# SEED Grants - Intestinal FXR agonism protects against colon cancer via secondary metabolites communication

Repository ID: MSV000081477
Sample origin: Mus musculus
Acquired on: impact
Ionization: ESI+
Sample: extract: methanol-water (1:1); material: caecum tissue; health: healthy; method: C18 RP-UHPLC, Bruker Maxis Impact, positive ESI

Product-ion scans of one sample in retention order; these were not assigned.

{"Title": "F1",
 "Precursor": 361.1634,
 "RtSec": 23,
 "peaks": {"132.1019": 999,"86.0981": 386,"133.1044": 135,"152.0717": 84,"159.0744": 70,"169.0967": 68,"215.0984": 41,"113.0345": 37,"316.1664": 34,"109.0775": 31,"178.0864": 30,"154.0484": 27,"189.0510": 27,"225.0625": 27,"115.0874": 26,"269.1784": 25,"184.0948": 25,"96.0698": 25,"297.1393": 24,"121.1015": 23,"214.0687": 23,"233.1299": 23,"86.0748": 23,"202.0810": 22,"231.0527": 22,"108.0483": 22,"181.0551": 21,"223.0786": 21}}

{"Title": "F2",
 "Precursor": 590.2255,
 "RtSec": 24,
 "peaks": {"132.1023": 999,"248.0225": 132,"133.1045": 122,"138.0545": 94,"218.9897": 86,"247.0974": 86,"219.9990": 71,"130.0877": 65,"263.1934": 62,"147.1098": 54,"329.0327": 51,"237.0034": 45,"232.0338": 45,"246.1354": 45,"265.1947": 44,"404.6768": 44,"109.0713": 43,"475.2227": 43,"153.1054": 43,"136.0398": 42,"231.0691": 42,"352.1516": 42,"413.2060": 42,"355.1787": 42,"231.1419": 40,"153.0447": 40,"206.1031": 40,"363.0906": 40}}

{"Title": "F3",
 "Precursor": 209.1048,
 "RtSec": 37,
 "peaks": {"149.1074": 999,"137.0476": 214,"150.1151": 159,"191.1213": 138,"146.0589": 98,"163.1206": 87,"118.9211": 66,"190.9531": 59,"138.0469": 59,"118.0668": 59,"162.0550": 57,"128.0477": 49,"105.0754": 46,"135.0852": 45,"148.0332": 45,"91.0461": 44,"117.0711": 44,"144.0431": 41,"165.0545": 40,"134.9730": 39,"146.0788": 38,"200.0178": 38,"111.0331": 38,"120.0691": 37,"141.0185": 37,"135.1086": 36,"150.0555": 36,"152.1208": 36}}

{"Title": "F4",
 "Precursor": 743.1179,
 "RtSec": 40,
 "peaks": {"622.0298": 999,"623.0281": 166,"105.0694": 114,"122.0939": 94,"540.0016": 56,"624.0320": 27}}

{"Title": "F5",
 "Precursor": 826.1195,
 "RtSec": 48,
 "peaks": {"622.0285": 999,"188.0701": 293,"623.0306": 117,"205.0977": 65,"189.0724": 30,"540.0130": 21}}

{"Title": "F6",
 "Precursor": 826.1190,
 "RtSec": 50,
 "peaks": {"622.0284": 999,"188.0702": 306,"623.0322": 125,"205.0976": 81,"189.0736": 52}}

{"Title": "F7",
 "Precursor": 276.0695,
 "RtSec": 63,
 "peaks": {"276.0688": 999,"258.0579": 292,"149.0055": 279,"232.0804": 136,"190.0344": 75,"217.0164": 64,"177.0008": 59,"216.0130": 49,"137.0103": 45,"84.0489": 35,"150.0076": 32,"129.0780": 32,"260.0671": 30,"259.0624": 29,"150.9987": 28,"134.0660": 26,"91.0550": 26,"194.0388": 26,"243.0293": 25,"106.9403": 25,"123.9856": 25,"166.9961": 25,"136.9300": 24,"161.0766": 24,"164.9932": 23,"97.0623": 23,"178.0072": 23,"146.0602": 23}}

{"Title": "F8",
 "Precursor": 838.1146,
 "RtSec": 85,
 "peaks": {"622.0295": 999,"217.1018": 242,"623.0298": 186,"144.0844": 178,"483.0899": 58,"502.9541": 54,"539.9933": 52,"470.0673": 50,"230.0411": 48,"503.9810": 48,"587.5582": 48,"635.1182": 47,"352.8388": 44,"444.1273": 44,"538.5055": 44,"554.0963": 44,"348.1530": 43,"551.3495": 43,"739.9663": 42,"654.9882": 41,"145.0863": 41,"424.1060": 40,"642.0749": 40,"164.9326": 40,"522.2116": 40,"761.2034": 39,"434.9186": 38,"640.5390": 38}}

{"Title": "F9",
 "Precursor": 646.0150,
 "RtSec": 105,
 "peaks": {"644.0107": 999,"295.9422": 74,"493.9604": 74,"452.0871": 73,"553.1961": 59,"531.1492": 55,"319.1338": 53,"377.9926": 53,"440.1282": 51,"340.0559": 48,"342.1442": 48,"334.0682": 46,"384.8267": 46,"525.1821": 46,"490.0364": 46,"532.8850": 46,"237.0587": 45,"513.0868": 44}}

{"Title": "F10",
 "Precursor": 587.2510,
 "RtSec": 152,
 "peaks": {"301.0714": 999,"558.0211": 119,"302.0764": 105,"353.0464": 92,"359.1223": 87,"188.1636": 78,"334.1200": 77,"375.1491": 75,"299.1430": 72,"418.2246": 70,"314.1157": 69,"261.9873": 66,"237.1195": 64,"395.2523": 64,"150.0502": 62,"392.1800": 61,"517.7852": 61,"151.0562": 59,"510.5159": 59,"130.0912": 58,"309.1657": 57,"509.0763": 57,"282.1050": 57,"397.1977": 57,"384.1520": 56,"313.1605": 55,"443.1765": 55,"501.1673": 55}}

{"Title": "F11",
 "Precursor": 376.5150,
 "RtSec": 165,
 "peaks": {"243.0878": 999,"216.0764": 195,"172.0859": 159,"244.0914": 155,"359.1322": 92,"198.0649": 77,"173.0904": 38,"308.1356": 31,"246.1671": 27,"165.0184": 27,"217.0814": 24,"228.1933": 24,"258.1334": 24,"333.7213": 24,"361.0442": 23,"115.0861": 23,"212.0317": 23,"334.0960": 23,"155.1070": 21,"268.1318": 21,"237.9830": 21,"246.0791": 21,"366.1514": 20,"247.2978": 20}}

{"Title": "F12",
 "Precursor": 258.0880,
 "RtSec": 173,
 "peaks": {"240.1940": 999,"222.1845": 299,"241.1991": 254,"202.1096": 98,"145.0486": 83,"142.1065": 71,"119.0827": 68,"102.0924": 66,"142.9414": 66,"208.0532": 52,"93.0820": 52,"110.0364": 52,"213.0478": 48,"202.0647": 48,"111.0464": 44,"96.0771": 44,"110.0642": 41,"122.1005": 41,"223.1812": 41,"206.0837": 40,"168.0874": 38,"125.0976": 37,"121.0658": 37,"169.0724": 36,"216.0577": 36,"113.0266": 35,"186.0273": 35,"228.1180": 35}}

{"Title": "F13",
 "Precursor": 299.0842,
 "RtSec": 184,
 "peaks": {"255.0951": 999,"213.0466": 495,"299.0833": 492,"214.0545": 317,"222.1169": 188,"211.1240": 174,"256.0969": 135,"182.0843": 117,"227.0640": 112,"223.1190": 110,"221.1073": 88,"107.0523": 71,"172.0250": 58,"258.0957": 56,"172.0809": 55,"115.0368": 55,"268.9738": 53,"255.0584": 52,"225.0447": 45,"130.0635": 44,"155.0632": 44,"208.0192": 44,"173.0240": 43,"226.0550": 43,"240.0753": 41,"213.9658": 41,"126.0560": 39,"257.1048": 39}}

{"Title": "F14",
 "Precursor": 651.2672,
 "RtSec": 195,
 "peaks": {"321.1416": 999,"303.1356": 772,"322.1476": 163,"261.1213": 141,"649.3054": 122,"116.0734": 119,"303.1693": 106,"304.1251": 98,"110.0668": 95,"188.0716": 94,"252.0764": 93,"512.2154": 93,"449.1964": 90,"359.1421": 80,"622.0414": 80,"203.1067": 78,"319.1440": 78,"467.2455": 76,"619.6889": 76,"231.0894": 73,"182.1314": 70,"459.1283": 70,"471.0944": 70,"573.2579": 70,"155.0728": 67,"138.0798": 66,"459.2015": 66,"511.6663": 66}}

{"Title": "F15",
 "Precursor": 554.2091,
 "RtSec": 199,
 "peaks": {"183.1020": 999,"197.1181": 206,"184.1057": 155,"182.0974": 150,"198.1250": 39,"185.1135": 29,"129.1052": 26,"229.1203": 24,"167.0719": 23,"166.0765": 22}}

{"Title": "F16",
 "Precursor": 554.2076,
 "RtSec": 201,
 "peaks": {"183.1033": 999,"184.1051": 213,"182.0979": 132,"197.1188": 67,"373.1346": 26,"198.1279": 22,"298.1767": 21}}

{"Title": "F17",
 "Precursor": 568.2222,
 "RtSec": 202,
 "peaks": {"197.1183": 999,"183.1026": 273,"196.1132": 196,"198.1226": 160,"129.1025": 121,"369.0290": 76,"121.0783": 68,"182.0975": 65,"420.4966": 59,"349.1197": 57,"211.1424": 56,"139.0331": 54,"553.7646": 54,"413.6639": 52,"254.0972": 51,"358.2110": 51,"427.7130": 51,"389.1391": 51,"326.8398": 50,"369.0590": 50,"470.9191": 50,"497.5439": 48,"184.1051": 47,"547.2885": 47,"201.0728": 47,"157.1418": 46,"139.1221": 46,"550.5269": 46}}

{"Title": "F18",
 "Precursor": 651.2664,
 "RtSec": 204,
 "peaks": {"321.1443": 999,"303.1339": 594,"261.1199": 228,"304.1401": 185,"622.0452": 125,"319.1277": 99,"285.1257": 96,"322.1462": 93,"243.1130": 92,"148.0816": 88,"525.1745": 86,"207.0840": 84,"306.1438": 84,"265.0923": 83,"323.1531": 77,"324.1541": 75,"147.0444": 72,"572.5978": 66,"286.1114": 65,"589.2731": 65,"167.0794": 65,"215.0600": 63,"317.0330": 63,"217.0937": 63,"149.0739": 62,"508.6179": 61,"589.8259": 60,"268.9379": 58}}

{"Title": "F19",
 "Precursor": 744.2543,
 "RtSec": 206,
 "peaks": {"197.1181": 999,"198.1206": 108,"196.1160": 104,"622.0287": 50,"177.0579": 45,"226.0812": 45,"741.3405": 44,"127.0323": 42,"389.0757": 41,"556.7108": 41,"488.3244": 40,"360.1036": 38,"97.0302": 38,"706.9246": 37,"172.0742": 37,"643.5621": 37,"330.1483": 35,"346.1435": 34,"423.0577": 34,"422.8039": 33,"419.1681": 33,"329.6839": 33,"185.1616": 33,"305.0598": 33,"249.1862": 32,"267.0854": 32,"307.1082": 31,"446.3914": 31}}

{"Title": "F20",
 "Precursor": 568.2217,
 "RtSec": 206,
 "peaks": {"197.1182": 999,"196.1120": 116,"198.1198": 105,"183.1022": 37,"204.1201": 25,"198.0877": 20,"164.1107": 20}}

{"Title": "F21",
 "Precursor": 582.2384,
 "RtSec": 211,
 "peaks": {"211.1335": 999,"212.1366": 148,"197.1179": 146,"210.1285": 113,"198.1208": 28,"558.0176": 22,"580.3013": 20}}

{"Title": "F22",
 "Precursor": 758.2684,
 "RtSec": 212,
 "peaks": {"211.1345": 999,"212.1372": 223,"210.1292": 117,"622.0249": 56,"450.1498": 27,"541.7080": 23,"678.4614": 22,"200.1413": 21,"213.1231": 21,"395.1896": 20,"605.2969": 20}}

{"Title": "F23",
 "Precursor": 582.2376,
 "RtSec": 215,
 "peaks": {"211.1339": 999,"212.1395": 184,"197.1166": 160,"210.1283": 101,"195.1047": 21}}

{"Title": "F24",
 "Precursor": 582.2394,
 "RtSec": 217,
 "peaks": {"211.1337": 999,"212.1366": 140,"210.1277": 114,"197.1186": 50,"196.1135": 21}}

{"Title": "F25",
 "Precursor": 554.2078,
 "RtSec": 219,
 "peaks": {"183.1026": 999,"184.1070": 157,"182.0963": 119,"410.2341": 44}}

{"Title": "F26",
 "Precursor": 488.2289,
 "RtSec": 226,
 "peaks": {"183.1025": 999,"184.1060": 130,"182.0958": 113}}

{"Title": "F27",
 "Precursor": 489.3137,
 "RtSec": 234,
 "peaks": {"183.1027": 999,"184.1057": 160,"182.0965": 109}}

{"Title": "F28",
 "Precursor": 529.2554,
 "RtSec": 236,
 "peaks": {"183.1027": 999,"240.1231": 328,"182.0950": 156,"184.1051": 140,"195.0991": 94,"196.1074": 81,"384.0738": 68,"529.2528": 66,"482.2398": 63,"288.1447": 61,"269.1864": 61,"241.1247": 57,"333.1117": 56,"448.2851": 55,"102.0544": 55,"388.1815": 53,"511.2327": 52,"252.8682": 52,"146.0659": 52,"327.2267": 51,"398.1570": 50,"385.6942": 46,"185.1104": 45,"291.0182": 45,"485.1472": 43,"193.0866": 43,"464.2399": 43,"294.1535": 42}}

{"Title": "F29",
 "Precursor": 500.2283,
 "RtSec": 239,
 "peaks": {"197.1182": 999,"198.1217": 161,"196.1116": 101}}

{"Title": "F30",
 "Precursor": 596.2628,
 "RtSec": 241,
 "peaks": {"289.1195": 999,"225.1117": 973,"183.1016": 460,"290.1241": 174,"307.1278": 166,"261.1210": 141,"516.1929": 121,"454.1791": 107,"271.1386": 105,"292.1330": 104,"455.1906": 101,"253.1471": 98,"293.1419": 92,"301.0990": 92,"265.1064": 91,"226.1118": 90,"341.1933": 90,"209.1133": 87,"296.1501": 87,"454.2503": 85,"182.0968": 82,"579.2745": 81,"477.2083": 80,"259.0778": 78,"329.1122": 78,"211.0922": 76,"107.0981": 73,"182.1199": 73}}

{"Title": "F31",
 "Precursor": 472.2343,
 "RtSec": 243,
 "peaks": {"183.1024": 999,"184.1064": 148,"182.0960": 124,"180.1006": 43,"179.0356": 37,"439.1762": 36,"197.1192": 35,"253.1607": 35,"278.0357": 29,"159.0683": 25,"297.1294": 24,"131.1118": 23,"181.0894": 23,"156.0728": 22,"278.1302": 22,"140.0708": 22,"423.3039": 22,"196.0592": 21,"268.1764": 21,"140.1458": 21,"135.0454": 21,"337.1142": 21,"455.2490": 20,"101.0612": 20,"210.1059": 20,"281.1139": 20}}

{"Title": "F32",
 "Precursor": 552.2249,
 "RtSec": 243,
 "peaks": {"197.1184": 999,"198.1219": 139,"196.1122": 107,"183.1026": 66,"263.0591": 40}}

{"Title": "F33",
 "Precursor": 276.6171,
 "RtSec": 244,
 "peaks": {"183.1024": 999,"197.1181": 408,"182.0964": 143,"184.1079": 121,"198.1197": 69,"272.1422": 66,"196.1114": 63,"169.0893": 61,"120.0810": 34,"94.0636": 34,"274.1406": 32,"118.0649": 28,"199.1301": 26,"273.1382": 24}}

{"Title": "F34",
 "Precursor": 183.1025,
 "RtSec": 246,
 "peaks": {"183.1014": 999,"181.0883": 702,"166.0756": 573,"180.0803": 249,"165.0697": 162,"168.0785": 161,"167.0742": 156,"143.0769": 107,"154.0743": 106,"156.0894": 63,"155.0808": 59,"135.9542": 53,"152.0666": 52,"180.8565": 47,"164.0697": 46,"166.1168": 40,"130.0760": 39,"155.1027": 39,"117.0584": 38,"115.0513": 37,"118.9433": 36}}

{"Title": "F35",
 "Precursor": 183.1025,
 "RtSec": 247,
 "peaks": {"183.1024": 999,"166.0763": 746,"181.0864": 625,"167.0753": 261,"180.0804": 173,"168.0792": 157,"165.0699": 125,"169.0630": 72,"154.0726": 66,"142.0749": 51,"140.0613": 49,"169.0832": 43,"153.0725": 36,"164.0611": 30,"152.0650": 28,"130.0637": 28,"116.0589": 25,"155.0826": 24,"115.0587": 21,"129.0656": 19,"168.0534": 18,"144.0807": 18,"163.0531": 18,"143.0721": 16}}

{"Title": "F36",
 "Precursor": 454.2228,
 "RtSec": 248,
 "peaks": {"183.1029": 999,"184.1058": 150,"182.0960": 102,"351.1828": 20}}

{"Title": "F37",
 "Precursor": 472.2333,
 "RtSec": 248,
 "peaks": {"183.1024": 999,"184.1059": 129,"182.0960": 111}}

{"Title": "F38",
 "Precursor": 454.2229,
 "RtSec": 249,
 "peaks": {"183.1024": 999,"184.1045": 140,"182.0953": 140,"351.1854": 61,"247.0865": 49,"352.1801": 47,"369.1892": 46,"370.1922": 44,"333.1682": 40,"274.1113": 36,"451.3371": 30,"156.0722": 28,"181.0855": 28,"451.1660": 28,"112.0895": 27,"330.1674": 26,"171.0908": 26,"287.1143": 26,"272.1150": 25,"271.1219": 25,"269.1068": 24,"149.1063": 23,"334.1785": 22,"231.0661": 21,"311.1814": 21,"199.0623": 21,"452.3307": 21,"290.1069": 20}}

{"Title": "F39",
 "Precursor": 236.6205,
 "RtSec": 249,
 "peaks": {"183.1028": 999,"199.0732": 234,"166.0748": 233,"184.1069": 215,"182.0963": 181,"165.0692": 149,"167.0803": 108,"181.0857": 107,"198.0643": 86,"131.0711": 85,"146.0593": 81,"200.0722": 81,"180.0817": 73,"143.0728": 64,"161.0806": 57,"162.0530": 45,"147.0444": 41,"90.0433": 40,"109.0619": 38,"190.0866": 37,"145.0450": 34,"169.1118": 34,"156.0805": 33,"118.0636": 33,"77.0283": 32,"142.0745": 31,"158.0738": 31,"219.0555": 30}}

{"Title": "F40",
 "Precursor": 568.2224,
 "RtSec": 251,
 "peaks": {"211.1338": 999,"213.1125": 328,"197.1169": 239,"230.1527": 220,"212.1381": 156,"196.1090": 73,"195.1035": 68,"210.1278": 55,"214.1151": 49,"277.0726": 48,"183.1017": 33,"198.1225": 30,"212.1080": 26,"440.2849": 24,"566.3374": 23,"356.1138": 22,"159.0756": 22}}

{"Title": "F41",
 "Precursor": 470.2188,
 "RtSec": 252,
 "peaks": {"183.1027": 999,"184.1064": 125,"182.0967": 115}}

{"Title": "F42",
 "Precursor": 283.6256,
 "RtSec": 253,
 "peaks": {"197.1176": 999,"198.1208": 252,"196.1116": 183,"211.1348": 164,"212.1403": 157,"183.1054": 138,"182.0944": 43,"214.1229": 40,"210.1186": 38,"195.0963": 35,"213.1535": 31,"155.0866": 28,"199.1330": 27,"89.0411": 26,"160.0767": 26,"146.0631": 26,"119.0706": 25,"154.0795": 22,"244.1298": 21}}

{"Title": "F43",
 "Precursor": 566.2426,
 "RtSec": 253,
 "peaks": {"211.1340": 999,"212.1376": 148,"210.1275": 105,"197.1175": 46,"195.1031": 28,"277.0751": 27}}

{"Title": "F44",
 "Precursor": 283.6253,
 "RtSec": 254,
 "peaks": {"197.1185": 999,"211.1332": 187,"198.1245": 161,"196.1133": 147,"183.1050": 141,"212.1425": 126,"83.0865": 49,"184.1079": 48,"119.0720": 40,"158.0927": 40,"99.0602": 38,"92.0579": 36,"103.0555": 30,"146.0592": 30,"200.9524": 28,"232.1324": 27,"280.1042": 25,"214.1383": 24,"170.1162": 23,"135.0707": 23,"153.0247": 23,"214.1204": 23,"118.0626": 22,"229.8764": 22,"133.1000": 22,"166.0757": 21,"156.0917": 20,"209.0445": 20}}

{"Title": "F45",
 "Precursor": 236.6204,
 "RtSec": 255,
 "peaks": {"183.1029": 999,"184.1067": 210,"166.0765": 209,"182.0955": 155,"199.0740": 128,"144.0450": 97,"172.0400": 84,"181.0868": 75,"165.0711": 65,"167.0788": 53,"146.0595": 49,"92.0561": 47,"116.0508": 44,"168.0795": 32,"180.0822": 31,"174.0558": 27,"169.0882": 26}}

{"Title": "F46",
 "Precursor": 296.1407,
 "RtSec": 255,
 "peaks": {"197.1176": 999,"183.1018": 250,"230.1541": 175,"198.1210": 145,"182.0955": 133,"120.0806": 93,"232.1319": 58,"196.1132": 50,"184.1048": 45,"181.0860": 43,"164.0707": 36,"94.0678": 27}}

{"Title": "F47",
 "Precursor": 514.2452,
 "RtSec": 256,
 "peaks": {"211.1339": 999,"197.1176": 147,"210.1285": 111,"212.1367": 109,"196.1121": 37,"211.1002": 20}}

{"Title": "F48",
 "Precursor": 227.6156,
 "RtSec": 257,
 "peaks": {"183.1026": 999,"184.1081": 316,"166.0749": 239,"181.0879": 230,"172.0376": 155,"200.0783": 138,"116.0487": 130,"182.0984": 130,"167.0791": 99,"153.0671": 87,"117.0737": 87,"199.0750": 83,"93.0730": 70,"119.0864": 64,"169.0613": 63,"79.0518": 62,"80.0555": 62,"168.0933": 62,"123.1152": 61,"163.1001": 59,"192.9897": 59,"152.0357": 57,"105.0651": 56,"130.9548": 54,"173.0486": 52,"157.1705": 47,"129.0690": 46,"180.0907": 44}}

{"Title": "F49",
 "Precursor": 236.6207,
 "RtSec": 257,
 "peaks": {"183.1024": 999,"166.0773": 199,"182.0946": 184,"184.1075": 142,"172.0395": 138,"199.0741": 82,"144.0454": 80,"116.0497": 62,"181.0882": 53,"167.0769": 46,"165.0697": 41,"92.0533": 31,"168.0838": 28,"146.0595": 28,"180.0802": 28,"200.0732": 28,"185.1087": 26,"145.0504": 25,"157.0879": 25,"158.0628": 22,"131.0735": 21}}

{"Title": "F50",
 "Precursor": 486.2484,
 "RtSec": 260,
 "peaks": {"197.1176": 999,"183.1029": 462,"198.1216": 118,"196.1126": 94,"182.0947": 81,"95.0867": 37,"184.1050": 35,"427.2935": 24,"151.1124": 23,"159.0654": 22,"211.1423": 21}}

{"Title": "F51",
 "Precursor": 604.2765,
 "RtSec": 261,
 "peaks": {"207.1029": 999,"279.1227": 362,"249.1120": 274,"315.1421": 268,"280.1305": 145,"206.0978": 141,"237.1144": 134,"261.1110": 128,"297.1363": 108,"225.1132": 95,"317.1513": 91,"183.1069": 83,"586.2636": 77,"197.1198": 72,"208.1062": 70,"351.0811": 60,"522.2460": 59,"550.2469": 59,"318.1749": 57,"313.1333": 56,"587.2784": 52,"540.2780": 49,"184.1172": 48,"222.1093": 48,"255.1273": 48,"314.1343": 47,"209.1069": 46,"299.1587": 46}}
